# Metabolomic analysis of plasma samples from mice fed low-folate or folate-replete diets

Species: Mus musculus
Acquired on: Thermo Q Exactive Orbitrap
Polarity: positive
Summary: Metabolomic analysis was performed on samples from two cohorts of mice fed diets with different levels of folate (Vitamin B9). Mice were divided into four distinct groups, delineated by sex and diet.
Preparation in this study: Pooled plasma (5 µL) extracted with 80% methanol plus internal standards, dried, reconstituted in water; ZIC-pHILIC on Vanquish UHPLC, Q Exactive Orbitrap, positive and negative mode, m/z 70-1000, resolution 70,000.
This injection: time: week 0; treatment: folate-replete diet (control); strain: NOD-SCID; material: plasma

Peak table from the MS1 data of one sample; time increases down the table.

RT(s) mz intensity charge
635 781.762 1.9e5 -
636 284.121 2.9e5 -
636 290.269 1.7e5 -
636 853.493 1.5e5 -
636 682.404 1.4e5 -
636 125.090 1.4e5 -
636 154.044 1.3e5 -
636 205.086 1.1e5 -
636 614.180 9.6e4 -
637 262.140 8.5e5 -
637 228.196 3.9e5 -
637 231.098 3.7e5 -
637 744.632 3.5e5 -
637 291.155 2.8e5 -
637 751.445 2.3e5 -
637 257.074 2.1e5 -
637 168.138 2.1e5 -
637 212.109 2.0e5 -
637 172.116 1.9e5 -
637 243.145 1.5e5 -
637 310.169 1.4e5 -
637 293.009 1.4e5 -
637 525.212 1.1e5 -
638 714.471 1.9e5 -
638 261.155 1.6e5 -
638 273.023 1.6e5 -
638 759.304 1.5e5 -
638 781.962 1.2e5 -
638 261.121 1.1e5 -
638 353.192 1.0e5 -
638 136.062 9.2e4 -
639 251.041 3.8e5 -
639 142.026 3.6e5 -
639 287.001 2.5e5 -
639 284.995 2.3e5 -
641 245.038 7.4e5 -
641 527.159 5.3e5 -
641 190.993 4.0e5 -
641 278.987 3.8e5 -
641 683.178 3.5e5 -
641 744.775 3.1e5 -
641 267.020 2.9e5 -
641 298.137 2.7e5 -
641 710.830 2.5e5 -
641 212.081 1.7e5 -
641 164.008 1.4e5 -
641 715.902 1.3e5 -
641 185.990 1.2e5 -
642 232.140 1.1e6 -
642 295.150 9.0e5 -
642 248.042 2.2e5 -
642 151.983 1.4e5 -
643 232.166 2.3e5 -
643 233.150 1.3e5 -
644 653.694 2.6e5 -
644 710.876 1.8e5 -
644 243.098 1.7e5 -
644 147.113 1.6e5 -
644 132.066 9.0e4 -
645 308.091 5.4e5 -
645 683.270 3.5e5 -
645 683.133 2.5e5 -
645 750.393 1.7e5 -
645 836.608 1.6e5 -
645 522.203 1.4e5 -
645 258.110 1.2e5 -
645 261.108 1.1e5 -
645 280.935 1.1e5 -
645 213.123 1.0e5 -
647 221.077 6.0e5 -
647 653.563 2.9e5 -
647 87.399 1.9e5 -
647 84.285 1.5e5 -
647 300.891 1.3e5 -
647 423.183 1.3e5 -
647 683.087 1.2e5 -
647 784.812 1.1e5 -
647 142.086 8.8e4 -
648 703.573 5.4e5 -
648 734.568 2.2e5 -
648 496.340 1.2e5 -
648 126.066 9.4e4 -
649 383.217 3.8e5 -
649 744.680 2.1e5 -
649 212.081 2.0e5 -
649 212.014 2.0e5 -
649 254.939 1.7e5 -
650 781.712 2.9e5 -
650 715.760 1.6e5 -
650 316.894 1.6e5 -
650 853.433 1.4e5 -
650 132.102 1.2e5 -
651 212.091 1.0e6 -
651 168.069 4.3e5 -
651 276.196 3.9e5 -
651 212.106 3.8e5 -
651 751.394 2.1e5 -
651 460.824 1.9e5 -
651 400.244 1.8e5 -
651 190.119 1.8e5 -
651 714.279 1.7e5 -
651 436.866 1.2e5 -
651 248.088 1.1e5 -
651 125.107 1.1e5 -
651 147.984 9.8e4 -
651 773.584 9.0e4 -
652 176.962 9.2e5 -
652 416.860 7.3e5 -
652 438.842 4.9e5 -
652 358.876 4.0e5 -
652 414.884 2.0e5 -
652 710.696 1.7e5 -
652 578.775 1.6e5 -
652 212.109 1.6e5 -
652 476.827 1.5e5 -
652 782.011 1.4e5 -
652 236.928 1.3e5 -
652 430.861 1.2e5 -
652 540.834 1.2e5 -
652 556.792 1.2e5 -
654 654.769 1.2e5 -
655 704.577 3.2e5 -
655 781.860 2.8e5 -
656 336.894 6.8e5 -
656 256.928 4.5e5 -
656 223.075 2.2e5 -
656 803.347 1.2e5 -
656 498.809 1.1e5 -
657 203.053 5.1e5 -
657 652.430 3.2e5 -
657 710.785 2.5e5 -
657 469.106 1.4e5 -
657 814.627 1.2e5 -
657 710.737 1.1e5 -
658 319.161 2.2e5 -
658 396.860 1.4e5 -
658 418.842 1.2e5 -
658 524.372 9.3e4 -
660 812.613 4.6e5 -
660 194.085 4.2e5 -
660 278.909 3.5e5 -
660 762.590 2.4e5 -
660 683.406 1.9e5 -
660 744.725 1.9e5 -
660 873.626 1.6e5 -
660 100.076 1.6e5 -
661 380.858 4.0e5 -
661 807.570 3.8e5 -
661 683.362 2.4e5 -
661 205.086 1.1e5 -
661 759.193 9.1e4 -
662 772.583 2.2e5 -
662 710.921 1.9e5 -
662 154.044 1.1e5 -
663 290.171 3.2e5 -
663 152.071 1.1e5 -
664 781.710 1.7e5 -
664 739.151 1.5e5 -
665 789.615 3.3e5 -
665 310.113 2.5e5 -
665 316.127 1.8e5 -
667 218.150 2.3e5 -
667 348.140 1.6e5 -
668 142.948 5.0e5 -
669 347.180 3.8e5 -
669 813.618 2.3e5 -
671 291.155 2.7e5 -
671 262.907 1.9e5 -
671 731.603 1.4e5 -
671 105.954 1.2e5 -
673 295.150 9.1e5 -
674 309.165 9.3e5 1
674 353.134 1.8e5 -
674 223.144 1.2e5 -
676 776.620 1.9e5 -
677 715.807 1.6e5 -
678 799.384 3.4e5 -
680 291.130 1.0e6 -
680 205.118 8.5e5 -
680 300.891 2.1e5 -
681 755.578 2.9e5 -
681 772.582 2.3e5 -
681 203.007 1.4e5 -
682 755.546 2.1e5 -
684 291.118 3.4e5 -
684 238.155 1.7e5 -
684 186.124 1.4e5 -
686 405.161 4.4e5 -
686 755.245 2.1e5 -
687 735.777 2.4e5 -
688 233.124 5.2e5 -
688 798.671 1.6e5 -
688 290.269 1.4e5 -
689 242.642 4.6e5 -
689 755.684 3.6e5 -
689 334.124 2.3e5 -
689 212.081 1.2e5 -
690 212.087 2.7e5 -
691 471.059 2.2e5 -
693 112.087 9.2e5 -
693 298.052 3.9e5 -
693 222.153 2.2e5 -
693 212.013 1.2e5 -
694 430.098 8.7e5 1
694 811.666 3.0e5 -
694 434.105 2.1e5 -
694 452.080 2.0e5 -
695 755.632 2.7e5 -
695 465.051 2.1e5 -
696 129.102 5.1e5 -
697 116.071 9.5e5 -
697 290.146 5.0e5 -
699 392.055 3.4e5 -
700 84.044 1.5e5 -
702 776.182 2.2e5 -
703 220.925 2.1e5 -
703 298.137 1.7e5 -
705 138.055 2.7e5 -
705 433.203 2.0e5 -
705 217.106 1.4e5 -
705 689.208 1.4e5 -
706 136.022 1.4e5 -
707 144.066 1.3e5 -
708 290.087 2.0e5 -
708 164.930 1.9e5 -
708 133.097 1.2e5 -
708 120.066 1.0e5 -
709 262.140 8.8e5 -
709 205.155 7.9e5 -
709 673.229 3.2e5 -
709 751.539 1.3e5 -
709 193.133 1.1e5 -
711 405.199 1.6e5 -
711 236.073 1.3e5 -
711 280.935 1.1e5 -
712 224.139 1.7e5 -
712 170.092 1.3e5 -
713 822.278 2.4e5 -
715 218.150 9.5e5 -
715 212.105 2.4e5 -
715 755.660 2.2e5 -
718 798.697 2.2e5 -
720 201.984 6.1e5 -
720 157.170 3.7e5 -
722 847.072 1.2e5 -
724 310.087 8.6e5 2
724 641.148 4.0e5 -
724 310.169 2.6e5 -
724 188.116 1.4e5 -
724 86.060 1.3e5 -
725 250.051 7.5e5 -
725 635.140 5.9e5 1
725 657.121 1.3e5 -
725 231.043 1.1e5 -
726 735.750 2.6e5 -
726 120.065 1.2e5 -
726 84.284 1.0e5 -
730 259.140 2.6e5 -
730 755.711 2.1e5 -
731 556.137 2.5e5 -
731 278.572 1.7e5 -
731 736.412 1.4e5 -
731 144.066 9.5e4 -
732 175.144 9.4e5 -
733 375.053 1.4e5 -
733 100.076 1.1e5 -
736 164.920 3.4e5 -
736 212.081 1.7e5 -
737 142.939 6.1e5 -
737 262.888 5.0e5 -
737 212.105 3.6e5 -
737 776.485 1.3e5 -
738 176.961 4.6e5 -
738 290.072 2.4e5 -
738 220.916 2.1e5 -
738 212.014 1.6e5 -
739 836.545 1.6e5 -
739 125.090 1.3e5 -
740 137.983 3.4e5 -
740 864.575 2.5e5 -
740 241.154 1.2e5 -
740 257.149 1.2e5 -
741 248.021 2.9e5 -
741 252.977 1.4e5 -
741 123.964 1.3e5 -
743 133.028 3.5e5 -
744 151.626 4.1e5 -
744 865.578 2.0e5 -
744 212.177 1.9e5 -
744 212.109 1.8e5 -
744 130.159 9.7e4 -
745 813.682 6.4e5 1
745 212.087 3.7e5 -
745 787.664 1.6e5 -
746 210.061 1.1e6 -
746 212.105 3.9e5 -
746 139.003 2.4e5 -
746 129.018 2.3e5 -
746 353.997 1.5e5 -
747 193.034 3.8e5 -
747 175.024 2.9e5 -
747 147.029 2.4e5 -
747 212.012 1.9e5 -
747 84.284 1.2e5 -
748 256.030 5.2e5 -
748 734.569 2.6e5 -
748 313.175 1.4e5 -
748 193.134 1.4e5 -
750 762.590 3.0e5 -
750 230.990 2.9e5 -
751 297.056 4.1e5 -
751 177.102 3.3e5 -
751 407.030 2.3e5 -
752 735.825 2.5e5 -
752 116.090 1.5e5 -
753 236.998 6.1e5 -
753 163.108 3.8e5 -
753 274.040 2.2e5 -
753 221.149 1.5e5 -
753 754.469 1.3e5 -
754 344.184 4.3e5 -
754 402.226 2.4e5 -
754 404.174 1.3e5 -
754 388.189 1.2e5 -
754 278.012 1.1e5 -
755 776.650 2.0e5 -
755 128.071 1.9e5 -
755 357.249 1.8e5 -
755 731.606 1.5e5 -
757 231.145 1.8e5 -
757 752.661 1.5e5 -
758 70.065 5.7e5 -
758 155.079 4.2e5 -
759 177.061 2.2e5 -
759 134.094 1.2e5 -
760 381.078 1.8e5 -
760 186.124 1.6e5 -
761 289.150 2.7e5 -
761 242.161 2.0e5 -
762 218.150 6.2e5 -
762 376.123 2.7e5 -
764 871.699 1.4e5 -
764 205.086 9.6e4 -
766 798.635 9.6e4 -
767 110.071 1.9e5 -
768 188.139 1.9e5 -
768 193.134 1.3e5 -
768 111.055 1.2e5 -
770 165.088 4.8e5 -
770 212.106 3.0e5 -
770 735.694 2.5e5 -
771 212.081 1.2e5 -
771 130.159 1.2e5 -
772 813.618 1.3e5 -
773 144.102 9.1e5 -
773 84.081 4.7e5 -
773 162.126 2.2e5 -
773 143.118 1.9e5 -
773 109.101 1.7e5 -
773 172.116 1.5e5 -
773 257.149 1.2e5 -
774 205.092 1.9e5 -
774 116.107 1.2e5 -
775 183.110 3.3e5 -
775 161.121 2.1e5 -
775 125.107 1.2e5 -
778 252.134 2.2e5 -
778 150.027 1.5e5 -
778 237.911 1.3e5 -
778 808.581 1.0e5 -
779 248.170 3.3e5 -
779 207.124 1.0e5 -
781 203.150 4.3e5 -
781 755.553 1.5e5 -
783 847.043 1.8e5 -
783 309.165 1.7e5 -
784 142.948 2.0e5 -
784 144.927 1.2e5 -
785 175.119 1.2e5 -
785 396.915 1.1e5 -
785 125.090 1.1e5 -
786 405.199 1.4e5 -
787 319.161 2.5e5 -
787 123.055 1.9e5 -
787 170.092 8.1e4 -
789 391.960 1.2e5 -
790 212.085 1.7e5 -
791 250.051 5.7e5 -
792 236.073 1.3e5 -
792 382.876 9.1e4 -
793 128.953 4.9e5 -
793 220.925 1.5e5 -
795 164.930 1.5e5 -
795 164.067 8.5e4 -
796 212.087 9.4e4 -
800 260.172 1.7e5 -
806 308.091 3.9e5 -
806 330.073 1.1e5 -
807 130.080 1.5e5 -
807 363.046 8.9e4 -
